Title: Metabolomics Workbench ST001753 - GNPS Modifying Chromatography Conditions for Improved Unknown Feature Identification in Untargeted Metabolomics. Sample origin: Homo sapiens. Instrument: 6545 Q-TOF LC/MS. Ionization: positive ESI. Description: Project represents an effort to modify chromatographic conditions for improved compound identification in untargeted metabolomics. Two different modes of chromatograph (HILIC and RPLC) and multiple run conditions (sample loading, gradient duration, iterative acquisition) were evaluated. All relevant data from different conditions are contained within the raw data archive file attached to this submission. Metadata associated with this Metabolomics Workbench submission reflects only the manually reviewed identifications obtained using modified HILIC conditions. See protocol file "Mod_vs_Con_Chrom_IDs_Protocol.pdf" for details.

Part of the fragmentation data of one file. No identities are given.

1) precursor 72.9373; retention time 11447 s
mz <- c(43.019, 44.050, 45.034, 46.065, 55.935, 58.064, 72.938)
intensity <- c(7, 12, 52, 4, 100, 16, 46)

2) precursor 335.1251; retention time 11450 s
mz <- c(64.976, 80.947, 90.974, 106.036, 161.095, 187.073, 189.074, 212.873, 226.893, 229.903, 244.030, 289.128, 289.793, 303.221, 303.297, 335.125)
intensity <- c(6, 9, 2, 19, 1, 2, 9, 10, 20, 2, 17, 4, 6, 23, 1, 100)

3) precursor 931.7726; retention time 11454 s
mz <- c(46.066, 124.865, 158.962, 226.951, 339.296, 367.312, 540.887, 603.522, 627.531, 631.570, 632.572, 649.484, 649.520, 658.836, 796.494, 818.816, 864.797, 926.036, 931.769)
intensity <- c(12, 2, 1, 1, 2, 1, 1, 1, 1, 2, 1, 1, 1, 1, 1, 1, 1, 1, 100)

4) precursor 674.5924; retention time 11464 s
mz <- c(67.016, 137.094, 256.188, 305.247, 305.302, 306.246, 371.357, 469.343, 470.987, 647.381, 674.593)
intensity <- c(5, 4, 1, 24, 1, 10, 1, 4, 1, 1, 100)

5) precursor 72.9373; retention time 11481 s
mz <- c(42.034, 42.224, 43.037, 44.013, 44.049, 44.107, 44.726, 45.034, 46.066, 55.935, 56.048, 57.053, 70.063, 71.049, 72.937)
intensity <- c(51, 2, 4, 12, 52, 5, 5, 54, 9, 50, 4, 8, 6, 13, 100)

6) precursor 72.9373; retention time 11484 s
mz <- c(41.038, 42.033, 42.211, 43.018, 44.048, 44.997, 45.034, 45.704, 46.065, 55.935, 58.024, 72.937)
intensity <- c(5, 13, 4, 14, 21, 19, 100, 3, 12, 52, 8, 72)

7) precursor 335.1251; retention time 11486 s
mz <- c(64.978, 99.076, 179.063, 196.098, 218.969, 238.889, 238.923, 255.089, 255.148, 269.274, 283.892, 289.130, 289.213, 303.221, 335.123)
intensity <- c(7, 5, 5, 4, 5, 10, 1, 19, 1, 10, 6, 24, 12, 4, 100)

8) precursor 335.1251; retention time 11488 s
mz <- c(64.978, 85.100, 90.975, 135.157, 167.069, 170.921, 177.091, 219.175, 228.903, 245.907, 247.200, 289.004, 290.045, 303.130, 303.257, 315.015, 335.126)
intensity <- c(30, 27, 23, 3, 8, 6, 10, 12, 26, 10, 25, 24, 12, 4, 5, 17, 100)

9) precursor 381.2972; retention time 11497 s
mz <- c(73.038, 90.976, 90.999, 192.100, 201.057, 215.070, 265.267, 321.159, 321.185, 349.245, 349.843, 381.300)
intensity <- c(6, 24, 1, 3, 4, 6, 9, 13, 2, 1, 3, 100)

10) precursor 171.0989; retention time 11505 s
mz <- c(51.940, 51.955, 54.945, 57.933, 58.065, 84.958, 97.068, 97.105, 97.941, 115.125, 125.110)
intensity <- c(56, 7, 52, 28, 78, 31, 100, 6, 33, 69, 12)

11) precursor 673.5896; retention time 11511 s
mz <- c(103.021, 135.118, 158.957, 255.189, 305.243, 369.346, 374.029, 432.865, 587.311, 614.703, 641.774, 673.587)
intensity <- c(3, 2, 1, 3, 22, 3, 2, 1, 1, 1, 2, 100)

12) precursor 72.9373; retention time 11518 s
mz <- c(41.038, 43.193, 44.050, 45.035, 46.064, 55.934, 56.049, 57.056, 72.938)
intensity <- c(16, 5, 45, 60, 3, 100, 8, 13, 63)
